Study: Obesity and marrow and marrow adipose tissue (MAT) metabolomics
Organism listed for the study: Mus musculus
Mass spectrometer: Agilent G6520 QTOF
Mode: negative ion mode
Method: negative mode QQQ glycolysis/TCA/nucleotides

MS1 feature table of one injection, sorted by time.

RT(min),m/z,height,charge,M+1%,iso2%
22.24,769.120,9.0e2,-,-,-
22.26,790.062,1.4e3,1,41,-
22.26,605.962,9.8e2,-,-,-
22.26,418.237,7.8e2,-,-,-
22.28,788.092,1.6e3,-,-,-
22.28,623.974,1.4e3,-,-,-
22.28,384.969,8.9e2,-,-,-
22.28,261.058,8.0e2,-,-,-
22.29,435.550,1.5e3,2,45,-
22.29,229.012,9.8e2,-,-,-
22.29,450.952,8.7e2,-,-,-
22.29,413.039,8.3e2,-,-,-
22.31,475.847,8.8e2,-,-,-
22.33,534.814,1.2e3,-,-,-
22.33,272.888,9.7e2,-,-,-
22.34,119.020,1.0e3,-,-,-
22.38,490.284,1.2e3,-,-,-
22.38,491.273,8.6e2,-,-,-
22.39,444.243,1.6e3,1,33,-
22.39,212.931,9.0e2,-,-,-
22.41,442.874,1.0e3,-,-,-
22.41,529.294,1.0e3,-,-,-
22.41,408.283,8.8e2,-,-,-
22.43,473.271,1.5e3,-,-,-
22.43,504.303,1.4e3,-,-,-
22.43,527.996,1.3e3,-,-,-
22.43,397.868,1.2e3,-,-,-
22.43,332.919,1.2e3,-,-,-
22.43,345.093,1.0e3,-,-,-
22.44,446.243,1.0e3,-,-,-
22.46,440.876,1.2e3,-,-,-
22.46,477.271,9.6e2,-,-,-
22.46,418.234,8.9e2,-,-,-
22.46,256.237,8.4e2,-,-,-
22.48,290.909,1.3e3,-,-,-
22.48,365.894,1.2e3,-,-,-
22.48,327.018,1.1e3,-,-,-
22.48,156.946,8.4e2,-,-,-
22.48,464.269,8.3e2,-,-,-
22.48,447.273,8.0e2,-,-,-
22.49,313.909,1.3e3,-,-,-
22.49,390.255,9.8e2,-,-,-
22.49,499.284,8.7e2,-,-,-
22.51,372.542,1.9e3,-,-,-
22.51,410.533,8.1e2,-,-,-
22.53,401.524,1.8e3,2,44,-
22.53,788.058,1.3e3,-,-,-
22.54,768.059,1.2e3,-,-,-
22.54,782.041,1.1e3,-,-,-
22.54,752.076,8.2e2,-,-,-
22.56,517.282,1.0e3,-,-,-
22.56,168.991,7.9e2,-,-,-
22.56,304.013,7.8e2,-,-,-
22.58,532.318,7.7e2,-,-,-
22.59,335.905,1.9e3,-,-,-
22.59,176.046,1.4e3,-,-,-
22.59,479.298,9.8e2,-,-,-
22.59,260.918,7.7e2,-,-,-
22.61,365.890,1.1e3,-,-,-
22.61,442.869,1.1e3,-,-,-
22.63,276.934,1.1e3,-,-,-
22.66,289.911,1.5e3,-,-,-
22.66,504.297,1.3e3,-,-,-
22.66,268.903,1.3e3,-,-,-
22.66,293.893,1.2e3,-,-,-
22.66,529.293,1.1e3,-,-,-
22.66,398.867,7.9e2,-,-,-
22.68,338.899,1.4e3,-,-,-
22.68,155.948,1.1e3,-,-,-
22.68,477.271,9.5e2,-,-,-
22.68,485.262,8.6e2,-,-,-
22.68,274.054,8.1e2,-,-,-
22.68,356.995,7.8e2,-,-,-
22.69,337.901,1.9e3,-,-,-
22.69,211.933,1.0e3,-,-,-
22.69,517.284,9.4e2,1,38,-
22.69,637.339,8.0e2,-,-,-
22.69,580.042,7.8e2,-,-,-
22.71,345.091,1.5e3,-,-,-
22.71,486.256,9.2e2,-,-,-
22.73,294.891,1.2e3,-,-,-
22.73,472.255,8.2e2,-,-,-
22.74,259.820,9.1e2,-,-,-
22.74,253.015,8.3e2,-,-,-
22.74,249.976,8.0e2,-,-,-
22.74,233.061,7.8e2,-,-,-
22.74,464.270,7.8e2,-,-,-
22.76,430.969,1.5e3,-,-,-
22.76,168.837,1.5e3,-,-,-
22.76,418.233,9.6e2,-,-,-
22.76,253.020,8.9e2,-,-,-
22.76,333.804,8.0e2,-,-,-
22.78,766.109,9.8e2,-,-,-
22.79,309.102,9.6e2,-,-,-
22.81,638.033,2.2e3,-,-,-
22.81,134.048,1.2e3,-,-,-
22.81,372.972,8.8e2,-,-,-
22.81,456.995,8.3e2,-,-,-
22.83,545.960,8.9e2,1,36,-
22.83,395.872,8.8e2,-,-,-
22.84,332.921,1.5e3,-,-,-
22.84,525.986,7.9e2,-,-,-
22.86,463.985,1.2e3,-,-,-
22.86,318.512,8.3e2,-,-,-
22.87,293.890,1.0e3,-,-,-
22.87,260.920,9.8e2,-,-,-
22.92,814.096,1.6e3,1,32,-
22.92,440.876,9.1e2,-,-,-
22.97,337.796,7.7e2,-,-,-
22.99,742.071,2.4e3,1,41,-
22.99,830.102,1.0e3,-,-,-
22.99,450.978,8.6e2,-,-,-
22.99,116.964,7.9e2,-,-,-
22.99,743.065,7.8e2,-,-,-
23.01,166.834,2.4e3,-,-,-
23.01,620.022,1.8e3,-,-,-
23.01,346.876,1.2e3,-,-,-
23.01,130.088,1.1e3,-,-,-
23.01,168.989,9.4e2,-,-,-
23.01,126.904,8.4e2,-,-,-
23.04,345.092,1.4e3,-,-,-
23.06,335.799,1.2e3,-,-,-
23.07,293.893,9.3e2,-,-,-
23.09,335.907,1.4e3,-,-,-
23.11,491.269,9.9e2,-,-,-
23.11,284.272,9.2e2,-,-,-
23.12,418.231,8.7e2,-,-,-
23.14,274.052,9.1e2,-,-,-
23.16,504.299,1.0e3,-,-,-
23.17,290.905,1.1e3,-,-,-
23.19,337.905,1.3e3,-,-,-
23.19,472.251,9.4e2,-,-,-
23.21,256.236,9.6e2,-,-,-
23.21,253.018,9.3e2,-,-,-
23.22,176.048,1.1e3,-,-,-
23.24,248.079,2.4e3,-,-,-
23.26,176.827,1.3e3,-,-,-
23.26,339.004,1.3e3,-,-,-
23.26,335.912,1.3e3,-,-,-
23.26,150.947,7.7e2,-,-,-
23.27,168.991,9.6e2,-,-,-
23.29,497.168,1.6e3,-,-,-
23.29,297.153,1.1e3,-,-,-
23.31,162.953,8.1e2,-,-,-
23.32,332.916,9.6e2,-,-,-
23.32,160.956,9.1e2,-,-,-
23.32,764.055,8.6e2,-,-,-
23.36,333.801,1.3e3,-,-,-
23.37,470.259,1.4e3,-,-,-
23.37,335.796,1.2e3,-,-,-
23.37,230.918,9.8e2,-,-,-
23.39,311.171,2.5e3,-,-,-
23.39,259.818,2.1e3,-,-,-
23.39,377.088,2.0e3,-,-,-
23.39,161.843,1.8e3,-,-,-
23.39,193.816,1.4e3,-,-,-
23.39,379.087,1.0e3,-,-,-
23.39,404.059,9.5e2,-,-,-
23.39,297.154,9.0e2,-,-,-
23.39,187.044,7.9e2,-,-,-
23.39,159.845,7.7e2,-,-,-
23.41,163.840,1.9e3,-,-,-
23.41,108.902,1.2e3,-,-,-
23.41,110.900,9.7e2,-,-,-
23.41,744.091,8.7e2,-,-,-
23.41,198.808,8.6e2,-,-,-
23.41,196.812,7.8e2,-,-,-
23.42,268.906,1.1e3,-,-,-
23.42,289.911,1.0e3,-,-,-
23.44,470.258,1.0e3,-,-,-
23.46,529.292,9.8e2,-,-,-
23.49,490.280,9.1e2,-,-,-
23.50,241.077,8.0e2,-,-,-
23.52,168.990,9.8e2,-,-,-
23.52,744.085,8.0e2,-,-,-
23.54,403.555,1.6e3,2,40,-
23.54,221.016,1.0e3,-,-,-
23.55,260.919,9.1e2,-,-,-
23.57,805.992,1.2e3,-,-,-
23.57,338.898,1.0e3,-,-,-
23.59,587.966,2.0e3,-,-,-
23.59,111.007,1.1e3,-,-,-
23.60,110.976,1.6e3,-,-,-
23.60,199.005,1.3e3,-,-,-
23.60,563.939,1.0e3,-,-,-
23.60,276.933,9.4e2,-,-,-
23.62,137.036,1.6e3,-,-,-
23.62,579.914,1.2e3,1,22,78
23.62,594.891,9.4e2,-,-,-
23.62,601.900,8.0e2,-,-,-
23.62,173.830,7.8e2,-,-,-
23.64,524.966,8.2e2,-,-,-
23.65,372.972,1.7e3,-,-,-
23.65,198.955,1.6e3,-,-,-
23.65,309.103,1.2e3,-,-,-
23.67,529.972,9.6e2,-,-,-
23.67,275.019,8.3e2,-,-,-
23.67,505.287,7.7e2,-,-,-
23.69,595.888,8.2e2,-,-,-
23.72,427.027,1.0e3,-,-,-
23.75,338.992,1.4e3,-,-,-
23.75,464.268,8.0e2,-,-,-
23.79,156.947,1.1e3,-,-,-
23.79,59.014,9.9e2,-,-,-
23.79,440.878,8.9e2,-,-,-
23.80,193.817,1.1e3,-,-,-
23.80,326.189,8.6e2,-,-,-
23.80,312.174,8.0e2,-,-,-
23.84,276.937,1.2e3,-,-,-
23.84,176.050,7.9e2,-,-,-
23.85,345.092,9.2e2,-,-,-
23.87,955.974,1.1e3,-,-,-
23.87,248.583,1.0e3,-,-,-
23.89,490.279,8.5e2,-,-,-
23.90,130.993,1.4e3,-,-,-
23.90,338.987,1.1e3,-,-,-
23.90,530.318,9.6e2,-,-,-
23.92,238.981,1.0e3,-,-,-
23.95,201.803,2.0e3,-,-,-
23.97,176.047,1.2e3,-,-,-
23.97,297.153,8.2e2,-,-,-
23.99,366.890,1.9e3,-,-,-
23.99,276.933,1.1e3,-,-,-
23.99,268.904,9.6e2,-,-,-
23.99,289.910,9.1e2,-,-,-
23.99,275.020,8.8e2,-,-,-
23.99,348.876,8.7e2,-,-,-
24.00,444.244,1.1e3,-,-,-
24.00,442.874,9.2e2,-,-,-
24.00,230.917,9.2e2,-,-,-
24.00,327.018,8.0e2,-,-,-
24.00,505.281,7.9e2,-,-,-
24.02,116.967,7.7e2,-,-,-
24.07,158.847,1.9e3,-,-,-
24.07,161.843,1.5e3,-,-,-
24.07,333.801,1.2e3,-,-,-
24.07,338.987,1.1e3,-,-,-
24.07,301.819,9.2e2,-,-,-
24.07,270.977,8.4e2,-,-,-
24.09,473.269,8.5e2,-,-,-
24.10,284.269,1.1e3,-,-,-
24.10,504.294,9.4e2,-,-,-
24.12,188.983,1.1e3,-,-,-
24.14,294.889,9.0e2,-,-,-
24.15,335.799,1.3e3,-,-,-
24.17,346.879,9.6e2,-,-,-
24.17,527.973,9.5e2,-,-,-
24.18,248.080,2.5e3,2,40,-
24.18,497.169,1.7e3,-,-,-
24.18,805.990,1.4e3,-,-,-
24.18,339.199,1.1e3,-,-,-
24.22,501.271,8.8e2,-,-,-
24.23,260.921,9.6e2,-,-,-
24.25,256.237,1.2e3,-,-,-
24.27,155.946,7.7e2,-,-,-
24.30,338.898,1.3e3,-,-,-
24.30,444.237,8.0e2,-,-,-
24.30,173.832,8.0e2,-,-,-
24.32,268.900,8.3e2,-,-,-
24.32,398.865,7.9e2,-,-,-
24.35,545.964,8.3e2,-,-,-
24.38,563.942,1.5e3,-,-,-
24.38,603.954,1.3e3,-,-,-
24.38,440.876,1.1e3,-,-,-
24.40,372.973,1.9e3,-,-,-
24.40,595.910,8.2e2,-,-,-
24.42,260.924,1.1e3,-,-,-
24.43,331.921,8.2e2,-,-,-
24.43,463.998,7.9e2,-,-,-
24.45,397.868,9.7e2,-,-,-
24.45,579.929,8.1e2,-,-,-
24.45,199.005,7.9e2,-,-,-
24.47,297.154,8.1e2,-,-,-
24.48,565.947,1.8e3,-,-,-
24.50,253.017,9.1e2,-,-,-
24.52,407.279,1.3e3,-,-,-
24.53,366.895,1.5e3,-,-,-
24.53,276.937,8.6e2,-,-,-
24.55,168.991,8.7e2,-,-,-
24.57,289.911,1.3e3,-,-,-
24.60,338.990,1.2e3,-,-,-
24.60,395.870,8.4e2,-,-,-
24.62,289.916,8.2e2,-,-,-
24.62,188.980,8.1e2,-,-,-
24.62,293.182,7.8e2,-,-,-
24.63,260.920,8.4e2,-,-,-
24.68,403.554,9.3e2,-,-,-
24.70,248.080,2.0e3,-,-,-
24.70,168.989,9.8e2,-,-,-
24.70,444.239,8.9e2,-,-,-
24.70,297.150,8.4e2,-,-,-
24.70,339.200,8.0e2,-,-,-
24.72,290.910,8.0e2,-,-,-
24.77,163.840,7.9e2,-,-,-
24.80,289.913,9.8e2,-,-,-
24.83,325.022,1.4e3,-,-,-
24.85,377.088,9.1e2,-,-,-
24.86,161.843,9.2e2,-,-,-
24.86,173.078,7.8e2,-,-,-
24.90,173.832,7.9e2,-,-,-
24.96,230.918,1.0e3,-,-,-
24.98,501.270,7.9e2,-,-,-
25.00,174.955,2.3e3,-,-,-
25.01,433.301,1.1e3,-,-,-
25.03,338.903,1.1e3,-,-,-
25.03,444.245,8.6e2,-,-,-
25.03,193.817,7.9e2,-,-,-
25.05,333.802,1.0e3,-,-,-
25.06,168.991,8.0e2,-,-,-
25.08,335.799,1.2e3,-,-,-
25.08,470.262,8.1e2,-,-,-
25.10,380.908,8.2e2,-,-,-
25.10,529.292,7.7e2,-,-,-
25.16,497.170,8.9e2,-,-,-
25.21,260.921,1.3e3,-,-,-
25.21,156.947,1.2e3,-,-,-
25.33,325.186,1.9e3,-,-,-
25.33,311.171,1.6e3,-,-,-
25.33,248.081,1.3e3,-,-,-
25.33,294.892,8.6e2,-,-,-
25.36,289.911,1.3e3,-,-,-
25.38,276.934,1.3e3,-,-,-
25.40,365.889,1.0e3,-,-,-
25.41,329.925,7.7e2,-,-,-
25.44,257.821,1.2e3,-,-,-
25.44,501.271,7.7e2,-,-,-
25.48,256.241,8.5e2,-,-,-
25.48,501.265,8.1e2,-,-,-
25.51,249.037,1.9e3,-,-,-
25.51,365.892,1.3e3,-,-,-
25.53,505.994,9.1e2,-,-,-
25.54,488.285,1.2e3,-,-,-
25.54,198.997,8.7e2,-,-,-
25.56,338.986,7.7e2,-,-,-
25.58,765.104,1.5e3,2,63,-
25.59,325.187,8.2e2,-,-,-
25.63,268.903,1.1e3,-,-,-
25.63,505.988,7.7e2,-,-,-
25.66,212.931,8.1e2,-,-,-
25.69,398.865,1.1e3,-,-,-
25.71,199.001,9.2e2,-,-,-
25.73,294.889,1.0e3,-,-,-
25.73,488.288,8.3e2,-,-,-
25.73,329.925,8.0e2,-,-,-
25.78,249.034,1.8e3,-,-,-
25.78,397.867,1.6e3,-,-,-
25.84,284.270,1.1e3,-,-,-
25.94,331.921,9.0e2,-,-,-
25.96,395.870,1.3e3,-,-,-
25.98,256.237,1.0e3,-,-,-
25.98,294.892,1.0e3,-,-,-
26.09,156.944,1.2e3,-,-,-
26.09,198.998,1.0e3,-,-,-
26.09,380.908,1.0e3,-,-,-
26.09,476.844,8.0e2,-,-,-
26.11,276.934,1.2e3,-,-,-
26.14,534.812,9.4e2,-,-,-
26.16,327.019,7.7e2,-,-,-
26.21,249.033,1.8e3,-,-,-
26.21,290.908,1.1e3,-,-,-
26.22,94.981,1.7e3,-,-,-
26.22,371.872,9.5e2,-,-,-
26.27,398.866,1.1e3,-,-,-
26.27,212.932,8.6e2,-,-,-
26.29,335.904,2.2e3,-,-,-
26.29,578.819,8.0e2,-,-,-
26.32,521.990,1.0e3,-,-,-
26.36,474.846,1.8e3,-,-,-
26.36,268.902,9.2e2,-,-,-
26.37,440.875,1.3e3,-,-,-
26.41,521.986,1.6e3,-,-,-
26.42,337.901,2.3e3,-,-,-
26.44,313.909,1.6e3,-,-,-
26.44,329.924,8.5e2,-,-,-
26.49,338.899,1.9e3,-,-,-
26.51,253.022,9.0e2,-,-,-
26.51,257.822,8.5e2,-,-,-
26.52,294.889,1.1e3,-,-,-
26.54,289.912,1.7e3,-,-,-
26.54,59.014,1.4e3,-,-,-
26.54,558.067,1.0e3,-,-,-
26.59,518.852,9.3e2,-,-,-
26.59,274.054,7.9e2,-,-,-
26.61,199.000,1.1e3,-,-,-
26.61,372.868,7.8e2,-,-,-
26.64,284.269,1.1e3,-,-,-
26.64,230.986,8.1e2,-,-,-
26.64,329.091,8.1e2,-,-,-
26.67,477.267,9.2e2,-,-,-
26.69,491.267,9.0e2,-,-,-
26.70,233.062,8.5e2,-,-,-
26.74,257.927,2.0e3,-,-,-
26.74,432.265,8.5e2,-,-,-
26.74,448.268,8.4e2,-,-,-
26.74,270.903,7.8e2,-,-,-
26.75,434.295,1.3e3,-,-,-
26.75,504.292,1.1e3,-,-,-
26.77,531.302,1.2e3,-,-,-
26.77,474.261,8.8e2,-,-,-
26.79,332.918,1.4e3,-,-,-
